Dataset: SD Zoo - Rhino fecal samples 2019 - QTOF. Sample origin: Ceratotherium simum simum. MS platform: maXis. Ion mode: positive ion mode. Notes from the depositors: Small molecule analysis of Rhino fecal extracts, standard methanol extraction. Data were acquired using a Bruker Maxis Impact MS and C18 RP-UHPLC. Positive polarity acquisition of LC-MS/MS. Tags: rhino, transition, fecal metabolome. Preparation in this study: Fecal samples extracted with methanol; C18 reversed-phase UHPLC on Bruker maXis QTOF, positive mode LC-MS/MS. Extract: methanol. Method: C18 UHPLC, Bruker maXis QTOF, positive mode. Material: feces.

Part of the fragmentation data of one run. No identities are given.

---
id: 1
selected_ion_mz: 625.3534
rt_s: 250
productMz: [331.9541,351.9601,393.9703,413.9776,415.9719,455.9872,475.9930,477.9885,540.0060,541.0049,558.0188,622.0291,623.0319]
abundance: [2,1,3,2,2,4,3,5,13,2,4,100,28]

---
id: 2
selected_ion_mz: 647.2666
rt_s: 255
productMz: [138.0916,166.0861,190.0499,245.1274,259.1330,287.1389,288.1422,299.1381,303.1335,304.1370,305.1484,306.1524,315.1309,329.1554,385.1811,407.1820,585.2641,586.2692]
abundance: [12,15,8,13,5,100,17,21,9,7,81,31,6,6,6,7,6,7]

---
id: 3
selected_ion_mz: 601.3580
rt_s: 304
productMz: [120.0797,133.0998,160.0583,176.1448,178.1586,179.1660,181.0850,208.1711,209.0846,219.1470,247.1429,353.2026,355.2237,356.2260,383.2352,502.2903,503.3054,583.3562]
abundance: [39,9,10,17,66,12,8,10,7,27,7,11,100,16,6,10,8,7]

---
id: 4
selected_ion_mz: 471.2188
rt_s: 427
productMz: [99.0448,123.0441,137.0942,165.0919,167.0687,173.0128,177.0875,177.1277,179.0693,179.1053,195.1022,209.0823,223.0968,237.1053,255.1171,267.1201,296.1593,469.3344]
abundance: [48,61,58,58,49,51,62,78,58,91,55,91,52,63,76,100,50,66]

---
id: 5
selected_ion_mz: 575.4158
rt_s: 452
productMz: [109.0649,123.0408,179.1018,181.0838,193.0828,195.0994,197.0803,209.0806,223.0892,237.1094,251.1261,255.1190,271.1136,277.1401,311.1558,573.3033,573.4148,575.4146]
abundance: [6,15,7,6,6,9,7,6,5,12,6,8,6,6,10,7,6,100]

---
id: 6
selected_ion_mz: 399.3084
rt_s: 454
productMz: [97.0648,99.0426,109.0653,109.1005,123.0422,123.0805,135.1182,137.0574,147.1215,153.0511,181.0849,193.0845,197.0785,209.0792,210.0836,237.1077,311.2923,399.3080]
abundance: [10,5,6,5,16,7,4,6,6,5,8,4,4,11,8,6,5,100]

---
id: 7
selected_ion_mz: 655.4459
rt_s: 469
productMz: [117.0699,123.0429,137.0566,159.1161,163.0717,165.0544,181.0845,193.0858,197.0801,209.0780,223.0911,237.1092,255.1201,295.1172,311.1470,323.1429,484.4167,485.4170]
abundance: [9,11,7,8,7,8,6,7,11,11,6,10,9,7,10,6,100,26]

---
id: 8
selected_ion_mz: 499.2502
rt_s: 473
productMz: [95.0862,123.0417,137.0569,138.0623,163.0739,177.0871,179.0666,179.1058,181.0850,182.0902,193.0798,195.0973,209.0769,237.1081,255.1185,267.1191,295.1499,369.1862]
abundance: [24,100,33,22,27,33,36,23,76,28,45,29,36,52,36,22,50,28]

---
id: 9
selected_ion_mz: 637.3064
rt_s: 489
productMz: [123.0436,137.0558,147.1165,163.0734,181.0825,211.0945,237.1092,335.1778,337.0231,353.1968,393.0850,469.1182,525.1805,526.1807,581.2451,582.2485,583.2545,637.3017]
abundance: [7,9,8,7,10,6,7,5,30,5,28,12,31,15,100,27,5,29]

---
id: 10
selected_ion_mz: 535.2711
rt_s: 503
productMz: [123.0413,137.0562,181.0841,197.0764,255.1191,435.2510,436.2625,437.2664,438.2736,447.2168,449.2375,463.2855,507.2709,508.2503,509.2845,510.2971,533.3812,535.2692]
abundance: [5,2,4,3,3,6,2,4,2,4,3,2,6,6,9,3,3,100]

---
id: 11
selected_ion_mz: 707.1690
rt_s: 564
productMz: [123.0404,137.0564,179.0650,181.0861,193.0829,195.0949,197.0772,211.0940,237.1090,255.1195,271.1229,313.1637,329.1574,343.1720,401.1782,415.1913,705.3717,707.1689]
abundance: [18,10,7,10,10,7,10,7,11,20,7,6,8,9,6,7,10,100]

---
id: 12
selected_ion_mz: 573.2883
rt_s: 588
productMz: [121.0630,123.0422,137.0578,181.0838,183.0630,195.1001,197.0783,209.0779,235.1281,237.1088,251.1256,253.1400,255.1210,311.1481,325.1575,329.1572,571.3052,573.2859]
abundance: [31,100,57,75,30,44,51,30,28,52,22,22,41,29,21,45,32,29]

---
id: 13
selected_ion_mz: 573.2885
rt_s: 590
productMz: [121.0644,123.0412,137.0575,181.0828,183.0623,193.0824,195.0984,197.0768,211.0945,237.1079,239.1263,255.1204,267.1197,269.1354,295.1520,311.1456,329.1555,573.2872]
abundance: [38,100,49,67,31,27,45,51,33,56,37,69,28,28,26,32,52,30]

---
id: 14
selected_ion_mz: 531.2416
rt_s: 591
productMz: [123.0417,137.0566,165.0520,179.0678,181.0831,183.0630,193.0853,195.0989,197.0776,209.0780,211.0946,223.0945,237.1099,255.1183,267.1209,271.1140,529.2614,529.4612]
abundance: [65,27,14,16,24,12,16,16,39,23,18,11,11,31,11,11,12,100]

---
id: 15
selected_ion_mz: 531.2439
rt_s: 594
productMz: [121.0621,123.0417,123.0815,137.0563,181.0829,183.0617,193.0826,195.0988,197.0782,209.0767,211.0936,253.1026,255.1203,267.1180,271.1139,329.1550,343.1686,529.4583]
abundance: [15,59,19,32,22,19,20,22,40,23,22,13,29,16,14,15,14,100]

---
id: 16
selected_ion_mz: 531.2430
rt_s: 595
productMz: [123.0421,137.0564,179.0664,181.0832,183.0621,193.0838,195.0993,197.0791,209.0797,211.0929,223.0939,239.1251,251.1279,255.1177,267.1168,329.1553,529.2658,529.4600]
abundance: [69,31,18,31,17,26,29,35,26,20,15,17,24,42,21,17,15,100]

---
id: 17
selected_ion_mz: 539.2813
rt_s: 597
productMz: [123.0416,137.0581,181.0838,193.0842,195.0996,197.0797,209.0797,223.0926,235.1310,237.1099,251.1243,282.2792,293.1356,295.1508,351.1774,537.2605,537.3019,539.2841]
abundance: [100,39,54,43,43,23,33,40,26,46,24,29,24,28,26,29,27,32]

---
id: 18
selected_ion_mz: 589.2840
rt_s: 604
productMz: [123.0409,137.0575,181.0832,183.0618,193.0814,195.1001,197.0775,209.0780,211.0906,237.1115,239.0856,251.1266,255.1207,269.1325,295.1512,325.1668,329.1580,587.4969]
abundance: [100,53,58,19,28,33,44,25,28,34,19,29,50,27,32,22,59,53]

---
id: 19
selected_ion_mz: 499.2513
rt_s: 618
productMz: [123.0419,137.0559,177.0860,179.0691,179.1029,181.0837,183.0623,193.0817,195.0986,197.0779,209.0785,223.0922,235.1315,237.1098,255.1198,295.1499,309.1664,497.2686]
abundance: [100,41,24,32,28,79,26,36,33,31,39,44,30,59,40,38,30,29]

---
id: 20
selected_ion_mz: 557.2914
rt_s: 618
productMz: [123.0421,137.0575,179.0672,181.0838,183.0609,193.0805,195.1009,197.0784,209.0787,223.0932,235.1312,237.1110,251.1244,253.1416,255.1193,264.2691,295.1526,309.1671]
abundance: [100,50,41,100,32,39,71,52,45,46,29,40,33,35,61,58,38,33]

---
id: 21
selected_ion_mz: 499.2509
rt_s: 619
productMz: [121.0627,123.0421,137.0574,179.0683,181.0832,183.0626,193.0845,195.0991,197.0773,223.0933,235.1310,237.1091,251.1241,253.1383,255.1194,295.1549,309.1646,369.1882]
abundance: [26,100,44,37,54,24,43,64,42,32,48,57,27,31,50,36,26,25]

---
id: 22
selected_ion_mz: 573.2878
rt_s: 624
productMz: [123.0416,137.0568,165.0521,181.0837,183.0625,195.1021,197.0770,209.0785,237.1085,255.1192,269.1362,284.2951,311.1479,329.1564,552.5311,571.2999,571.5017,573.2854]
abundance: [84,67,22,74,36,28,61,40,54,55,27,33,24,44,44,24,100,22]

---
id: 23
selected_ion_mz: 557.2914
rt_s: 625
productMz: [123.0417,137.0573,181.0826,193.0830,195.0987,197.0787,209.0780,235.1308,237.1097,251.1242,253.1427,255.1196,295.1535,311.1467,313.1633,329.1569,555.2838,557.2922]
abundance: [100,43,59,40,48,48,38,26,31,26,26,45,46,37,26,28,29,29]

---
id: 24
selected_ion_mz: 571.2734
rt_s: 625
productMz: [123.0413,137.0570,181.0833,193.0831,195.0999,197.0780,209.0769,237.1107,255.1190,266.2836,267.1200,284.2956,295.1514,313.1610,534.5283,550.5191,552.5355,553.5393]
abundance: [100,42,62,26,37,37,36,39,50,38,29,59,28,28,29,29,68,29]

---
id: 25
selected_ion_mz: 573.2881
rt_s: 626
productMz: [123.0410,137.0565,181.0847,193.0823,195.0988,197.0772,211.0944,237.1091,251.1251,255.1203,266.2864,284.2955,311.1470,329.1559,552.5364,553.5387,571.5067,573.2934]
abundance: [78,34,61,31,39,50,27,37,36,49,36,40,29,45,64,36,100,29]

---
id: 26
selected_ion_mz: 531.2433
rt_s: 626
productMz: [121.0628,123.0421,137.0568,181.0840,183.0614,195.0982,197.0781,209.0791,211.0934,223.0943,237.1087,251.1257,253.1047,255.1204,267.1216,271.1167,529.2665,529.4263]
abundance: [17,100,54,31,15,27,41,32,29,15,26,16,15,34,21,17,16,22]

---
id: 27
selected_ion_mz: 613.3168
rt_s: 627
productMz: [123.0418,137.0574,179.0698,181.0835,193.0837,195.1006,197.0792,209.0785,221.1139,223.0938,237.1104,251.1241,253.1404,255.1208,295.1530,309.1308,311.1469,329.1585]
abundance: [92,54,37,100,38,58,34,29,30,40,44,43,30,51,64,35,33,65]

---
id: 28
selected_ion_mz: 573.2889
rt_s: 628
productMz: [123.0415,137.0579,181.0837,183.0620,195.0986,197.0780,209.0784,211.0935,221.1140,237.1104,255.1214,284.2934,311.1493,313.1612,329.1551,534.5251,552.5376,571.5026]
abundance: [72,57,78,29,38,45,31,24,25,51,40,43,25,28,37,25,59,100]

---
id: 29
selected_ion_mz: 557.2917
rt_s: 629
productMz: [123.0420,137.0582,177.0865,181.0839,193.0818,195.0992,197.0784,221.1137,235.1311,237.1099,251.1255,255.1215,267.1208,269.1346,295.1505,311.1448,555.2915,557.2950]
abundance: [100,33,24,65,24,39,51,28,28,55,24,32,29,27,49,29,22,48]

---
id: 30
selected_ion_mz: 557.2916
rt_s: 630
productMz: [123.0422,137.0583,181.0836,193.0833,195.0975,197.0775,209.0790,223.0935,237.1082,251.1237,255.1197,295.1516,309.1677,311.1478,313.1626,555.2784,555.3053,557.2859]
abundance: [100,42,81,27,50,50,36,29,61,25,46,31,27,42,28,29,26,28]

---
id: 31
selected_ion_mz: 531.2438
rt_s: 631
productMz: [121.0619,123.0417,137.0569,138.0648,179.0655,181.0823,183.0626,193.0849,195.0975,197.0774,209.0799,211.0941,235.1321,237.1080,255.1192,267.1204,297.1311,529.4231]
abundance: [26,100,66,25,36,75,27,46,36,73,59,47,27,24,69,23,22,29]

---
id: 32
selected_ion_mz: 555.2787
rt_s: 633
productMz: [123.0419,137.0567,177.0890,181.0839,193.0841,195.0992,197.0784,209.0759,223.0951,235.1289,237.1101,239.1246,251.1232,255.1208,295.1525,309.1323,311.1466,553.2939]
abundance: [100,50,35,83,40,70,46,41,42,36,88,35,41,42,49,34,42,59]

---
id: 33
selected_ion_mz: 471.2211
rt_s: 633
productMz: [123.0414,137.0575,179.1065,181.0831,183.0624,193.0851,195.0979,197.0778,207.0975,209.0796,223.0941,235.1283,237.1092,255.1200,267.1223,281.1381,283.1137,469.2449]
abundance: [100,44,22,41,23,26,33,27,18,90,33,27,24,37,29,26,20,26]

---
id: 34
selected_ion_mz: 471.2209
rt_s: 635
productMz: [123.0418,137.0570,179.0685,181.0826,183.0632,193.0854,195.1006,197.0761,207.1002,209.0785,211.0923,223.0950,237.1100,255.1170,267.1209,283.1139,469.2415,469.2711]
abundance: [100,62,32,51,23,24,35,52,23,96,29,46,36,23,26,27,28,22]

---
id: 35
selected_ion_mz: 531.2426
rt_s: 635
productMz: [123.0414,137.0572,179.0676,181.0835,183.0628,193.0819,195.0987,197.0784,209.0779,211.0926,223.0952,237.1098,255.1200,267.1204,311.1458,329.1609,343.1723,529.2625]
abundance: [100,48,20,40,21,19,32,63,30,23,24,26,46,31,23,25,19,28]

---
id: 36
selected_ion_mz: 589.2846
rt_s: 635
productMz: [123.0418,137.0578,165.0530,181.0827,183.0649,193.0817,195.0990,197.0779,209.0764,211.0941,223.0962,237.1099,251.1240,253.1435,255.1218,329.1575,587.3079,587.4699]
abundance: [100,51,20,58,30,18,57,45,20,23,23,28,23,19,53,63,25,24]

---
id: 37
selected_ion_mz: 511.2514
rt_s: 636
productMz: [121.0622,123.0418,137.0571,179.0677,179.1032,181.0845,193.0834,197.0782,209.0794,221.1117,223.0940,235.1294,237.1114,251.1258,267.1197,325.1628,509.2565,511.2531]
abundance: [39,100,44,32,30,67,51,56,86,32,48,33,60,34,35,33,32,38]

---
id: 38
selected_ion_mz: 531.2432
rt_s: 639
productMz: [123.0416,137.0576,165.0510,179.0676,181.0845,193.0806,195.0991,197.0790,209.0788,211.0924,223.0922,237.1096,251.1261,255.1216,267.1216,311.1493,329.1579,343.1702]
abundance: [100,56,20,28,49,18,33,52,32,42,22,38,29,61,20,22,19,19]

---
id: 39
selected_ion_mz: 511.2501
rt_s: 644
productMz: [123.0418,137.0573,177.0873,179.0684,181.0835,193.0830,195.0999,197.0774,209.0769,237.1080,251.1246,265.1021,267.1187,295.1549,325.1601,509.2416,509.3035,511.2486]
abundance: [100,50,32,32,53,34,40,51,62,42,31,26,62,29,29,45,30,30]

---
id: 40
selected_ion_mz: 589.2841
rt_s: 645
productMz: [123.0419,137.0570,181.0827,183.0636,195.0998,197.0787,209.0806,211.0937,237.1117,253.1045,253.1412,255.1188,269.1367,295.1523,311.1470,329.1562,587.4259,587.5450]
abundance: [100,65,50,24,38,52,35,44,25,24,24,73,32,26,27,46,23,27]

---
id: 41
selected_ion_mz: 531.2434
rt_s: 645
productMz: [121.0619,123.0412,137.0573,165.0514,179.0670,181.0834,193.0831,195.1002,197.0786,207.0984,209.0780,211.0945,251.1257,255.1202,267.1204,269.1362,271.1150,529.4215]
abundance: [26,100,45,19,22,44,27,23,60,21,39,37,20,56,21,17,17,23]

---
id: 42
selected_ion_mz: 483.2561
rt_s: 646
productMz: [123.0413,137.0566,163.0713,177.0886,179.0677,179.1032,181.0840,195.1003,197.0776,209.0785,223.0934,235.1316,237.1107,255.1208,295.1500,353.1925,481.2721,483.2547]
abundance: [100,37,35,27,37,35,74,46,31,56,40,40,80,40,53,28,28,47]

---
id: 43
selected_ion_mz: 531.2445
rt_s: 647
productMz: [123.0418,137.0576,179.0675,181.0844,183.0635,193.0816,195.0982,197.0794,209.0787,211.0921,237.1088,251.1240,255.1204,267.1174,269.1375,325.1628,529.2637,529.4229]
abundance: [100,39,25,35,17,24,27,35,30,16,35,25,58,21,19,23,19,28]

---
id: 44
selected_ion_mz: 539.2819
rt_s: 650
productMz: [123.0421,137.0582,179.0692,181.0820,193.0831,195.0983,197.0786,223.0943,235.1302,237.1097,256.2639,277.1426,284.2946,295.1534,522.5238,523.5239,537.2661,539.2835]
abundance: [70,27,26,41,28,37,44,40,37,62,65,33,71,30,100,46,37,35]

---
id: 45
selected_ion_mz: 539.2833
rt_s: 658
productMz: [123.0418,137.0567,165.0519,181.0821,193.0833,195.1003,197.0779,209.0789,223.0946,235.1320,237.1096,256.2621,284.2944,293.1368,295.1532,522.5221,537.2606,539.2797]
abundance: [100,43,32,65,44,37,43,49,43,52,66,46,77,33,65,75,45,55]

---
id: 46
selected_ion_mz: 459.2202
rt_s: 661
productMz: [121.0632,123.0420,137.0580,138.0651,179.1018,181.0842,183.0634,193.0848,195.0982,197.0786,237.1084,253.1411,255.1205,269.1351,325.1625,329.1575,457.2381,457.2945]
abundance: [27,100,65,24,20,79,69,23,29,72,24,19,76,42,18,40,27,17]

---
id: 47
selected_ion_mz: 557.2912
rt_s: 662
productMz: [123.0419,137.0571,181.0843,193.0834,195.0982,197.0782,209.0777,211.0941,221.1168,223.0944,235.1316,237.1090,251.1283,255.1197,295.1516,311.1437,555.2814,555.3066]
abundance: [95,29,100,26,59,46,38,32,30,40,25,49,26,55,46,26,27,28]

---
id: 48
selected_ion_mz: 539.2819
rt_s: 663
productMz: [123.0420,137.0570,163.0727,179.0681,181.0831,193.0835,195.1010,209.0781,223.0947,235.1316,237.1107,251.1228,255.1203,284.2955,293.1364,295.1504,537.3065,539.2864]
abundance: [100,38,31,32,73,34,39,56,59,43,79,38,33,30,51,46,33,44]

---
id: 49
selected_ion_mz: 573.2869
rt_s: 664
productMz: [123.0417,137.0572,181.0832,183.0626,193.0820,195.0991,197.0788,209.0785,211.0942,221.1135,237.1099,251.1251,253.1430,255.1195,267.1205,295.1515,311.1447,329.1577]
abundance: [100,62,65,24,27,45,63,36,27,25,42,30,26,53,26,42,25,45]

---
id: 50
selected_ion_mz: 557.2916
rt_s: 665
productMz: [123.0418,137.0564,179.1050,181.0839,193.0831,195.0984,197.0790,209.0788,237.1092,239.1262,251.1248,253.1408,255.1194,295.1523,311.1465,536.5392,555.2819,557.2881]
abundance: [88,30,28,100,26,35,53,36,53,26,27,28,34,42,32,27,32,28]

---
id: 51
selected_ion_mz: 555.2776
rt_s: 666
productMz: [121.0623,123.0418,137.0560,179.0667,179.1037,181.0851,193.0824,195.0987,197.0790,209.0790,237.1091,255.1213,256.2640,295.1533,298.3108,536.5393,552.6358,553.2833]
abundance: [31,100,38,41,44,84,43,59,35,47,79,40,41,56,54,45,36,35]

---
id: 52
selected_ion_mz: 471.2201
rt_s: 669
productMz: [123.0423,163.0746,179.1040,181.0845,183.0629,193.0808,195.0978,197.0791,207.0989,209.0788,223.0956,237.1089,239.0912,255.1189,267.1226,281.1357,283.1176,469.2412]
abundance: [100,23,22,52,31,34,25,46,20,89,46,43,24,41,35,27,21,37]

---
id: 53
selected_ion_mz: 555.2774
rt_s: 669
productMz: [123.0416,137.0577,177.0892,181.0846,193.0833,195.1001,197.0784,209.0788,237.1097,251.1258,253.1043,256.2640,280.2997,295.1487,298.3098,309.1687,536.5405,537.5453]
abundance: [80,44,29,65,34,44,44,45,56,37,31,42,40,41,92,34,100,44]

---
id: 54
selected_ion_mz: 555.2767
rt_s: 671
productMz: [123.0421,137.0581,181.0835,193.0836,195.0994,197.0788,209.0778,223.0955,237.1087,251.1243,255.1179,256.2635,280.3024,295.1526,298.3108,536.5405,552.6354,553.2992]
abundance: [97,45,55,35,40,30,44,27,58,45,32,59,48,36,97,100,30,26]

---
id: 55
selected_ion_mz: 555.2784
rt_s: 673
productMz: [123.0422,137.0576,177.0883,181.0838,193.0832,195.0988,197.0767,209.0765,235.1286,237.1115,255.1213,280.2952,293.1362,295.1507,298.3088,536.5394,552.6378,553.2941]
abundance: [100,52,24,81,46,45,30,30,25,60,39,26,27,37,49,58,27,32]

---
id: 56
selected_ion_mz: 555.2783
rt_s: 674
productMz: [123.0418,137.0576,181.0842,183.0627,193.0834,195.0980,197.0772,209.0773,223.0930,235.1327,237.1093,251.1257,255.1204,293.1371,295.1481,298.3116,311.1447,536.5397]
abundance: [100,39,76,28,30,52,41,25,40,40,60,31,45,27,40,38,31,39]

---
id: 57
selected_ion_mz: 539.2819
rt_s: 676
productMz: [123.0419,137.0567,181.0831,193.0837,195.0988,209.0773,221.1145,223.0950,235.1302,237.1093,251.1247,255.1194,281.2954,282.2798,283.2831,295.1518,299.3057,351.1772]
abundance: [14,4,13,5,6,5,5,4,5,12,4,4,13,100,24,5,21,4]

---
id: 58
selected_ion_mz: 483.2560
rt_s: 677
productMz: [123.0417,137.0564,163.0741,177.0887,179.0684,181.0829,183.0627,195.0988,209.0780,223.0939,235.1309,237.1097,251.1245,255.1200,295.1508,351.1800,481.2592,483.2563]
abundance: [100,31,28,49,29,51,35,40,56,40,50,75,29,25,43,28,30,38]

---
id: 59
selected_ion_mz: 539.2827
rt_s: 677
productMz: [123.0422,137.0567,179.0686,181.0826,195.0981,209.0787,223.0946,235.1301,237.1089,281.2953,282.2802,283.2828,293.1363,295.1551,299.3053,300.3079,537.2610,539.2823]
abundance: [13,7,6,11,7,7,6,6,12,18,100,16,5,8,16,5,5,5]

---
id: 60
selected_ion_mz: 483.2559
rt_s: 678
productMz: [123.0412,137.0575,177.0895,179.0679,181.0840,193.0831,195.0982,197.0781,209.0785,223.0945,235.1291,237.1098,251.1251,255.1203,277.1406,295.1500,481.2400,483.2518]
abundance: [100,34,22,28,65,25,35,32,58,47,27,63,23,30,21,41,42,26]

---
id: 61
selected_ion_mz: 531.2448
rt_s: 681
productMz: [123.0416,137.0578,179.0669,181.0842,183.0622,193.0837,195.0984,197.0792,209.0783,211.0947,237.1078,255.1214,267.1198,283.1136,295.1510,329.1592,529.2682,529.4078]
abundance: [100,49,25,42,24,31,19,33,32,30,34,60,23,17,17,18,19,25]

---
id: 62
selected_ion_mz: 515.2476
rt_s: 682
productMz: [123.0417,137.0575,179.0694,181.0842,183.0617,193.0833,195.1001,197.0783,209.0777,211.0939,223.0954,237.1079,251.1241,255.1195,267.1208,311.1472,325.1613,513.2734]
abundance: [100,43,21,77,47,31,60,61,43,21,22,42,25,60,28,29,31,33]

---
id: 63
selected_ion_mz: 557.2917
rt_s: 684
productMz: [123.0417,137.0569,181.0830,183.0634,193.0822,195.0999,197.0785,209.0791,211.0918,223.0940,235.1332,237.1099,251.1243,255.1217,295.1508,311.1444,555.2733,557.2863]
abundance: [100,39,83,25,29,67,30,42,25,32,31,50,29,40,38,24,24,42]

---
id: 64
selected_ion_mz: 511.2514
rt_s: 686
productMz: [121.0624,123.0413,137.0566,163.0726,165.0529,179.0692,181.0835,195.0975,197.0784,209.0771,223.0949,235.1292,237.1095,251.1254,253.1420,255.1210,267.1158,511.2559]
abundance: [33,100,50,38,39,33,63,41,66,56,42,42,64,55,31,29,31,30]

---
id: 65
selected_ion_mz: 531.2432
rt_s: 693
productMz: [123.0422,137.0564,151.0734,179.0669,181.0837,193.0822,195.0971,197.0782,209.0798,211.0944,223.0925,237.1076,253.1057,255.1216,267.1193,271.1138,529.2651,529.4120]
abundance: [100,55,18,29,47,25,28,48,36,33,22,34,22,51,24,19,24,27]

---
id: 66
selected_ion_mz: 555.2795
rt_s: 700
productMz: [121.0628,123.0419,137.0581,177.0903,179.0685,181.0839,193.0841,195.0985,197.0779,223.0944,237.1096,251.1252,255.1210,267.1196,295.1510,309.1653,553.2675,553.2969]
abundance: [31,100,40,29,32,80,42,49,39,37,63,32,32,28,56,32,32,32]

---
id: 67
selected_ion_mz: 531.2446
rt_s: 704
productMz: [123.0419,137.0569,138.0640,179.0685,181.0825,183.0629,193.0831,195.0976,197.0788,209.0777,211.0933,237.1098,253.1045,255.1202,267.1203,269.1379,271.1162,529.4197]
abundance: [94,72,24,31,51,24,25,41,77,47,42,35,23,100,35,24,28,32]

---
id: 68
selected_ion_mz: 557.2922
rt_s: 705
productMz: [123.0424,137.0569,177.0883,179.0670,179.1052,181.0834,193.0820,195.1000,197.0783,209.0778,223.0930,237.1094,255.1209,269.1360,295.1537,311.1465,313.1620,555.2797]
abundance: [100,48,22,23,29,88,30,62,41,35,31,58,52,28,35,25,25,36]

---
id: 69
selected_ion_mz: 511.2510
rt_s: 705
productMz: [121.0627,123.0422,137.0589,177.0888,179.0691,181.0844,193.0829,195.0997,197.0772,209.0794,221.1135,223.0930,237.1119,249.1109,251.0885,267.1207,295.1521,509.2716]
abundance: [26,100,38,29,27,40,38,38,34,61,28,36,48,30,26,68,27,28]

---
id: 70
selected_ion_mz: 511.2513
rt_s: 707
productMz: [121.0623,123.0421,137.0574,181.0841,183.0638,193.0840,195.0994,197.0785,209.0787,211.0944,223.0940,237.1100,251.1263,265.1062,267.1206,279.1205,509.2695,511.2535]
abundance: [28,100,27,52,25,32,35,31,49,30,42,43,36,29,41,27,33,33]

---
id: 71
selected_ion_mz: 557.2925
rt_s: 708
productMz: [123.0421,137.0582,177.0899,179.0665,181.0833,195.0999,197.0790,209.0784,211.0956,223.0945,235.1316,237.1090,253.1047,255.1208,295.1517,311.1481,555.2870,557.2947]
abundance: [100,39,32,36,97,54,39,28,29,53,32,56,33,56,29,28,25,35]

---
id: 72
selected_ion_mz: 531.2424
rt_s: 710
productMz: [121.0617,123.0420,137.0581,177.0882,179.0674,181.0827,183.0625,193.0826,195.0996,197.0791,209.0802,211.0946,237.1094,251.1257,255.1214,267.1201,529.2719,529.3565]
abundance: [26,100,76,27,37,59,31,35,34,78,48,33,56,29,77,31,33,29]

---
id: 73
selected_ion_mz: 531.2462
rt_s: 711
productMz: [121.0636,123.0417,137.0569,179.0684,181.0838,193.0822,195.0994,197.0782,209.0797,211.0937,251.1245,253.1423,255.1195,267.1222,325.1635,329.1581,529.2673,529.4157]
abundance: [26,100,90,34,68,44,59,69,52,36,23,25,67,40,27,23,36,34]

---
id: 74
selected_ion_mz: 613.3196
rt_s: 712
productMz: [123.0416,137.0574,179.0692,181.0844,193.0841,195.1015,197.0793,209.0782,237.1101,251.1252,255.1233,295.1538,311.1479,313.1627,323.1464,329.1576,611.3409,613.3284]
abundance: [85,63,34,100,31,37,46,56,62,38,53,37,36,41,36,50,31,33]
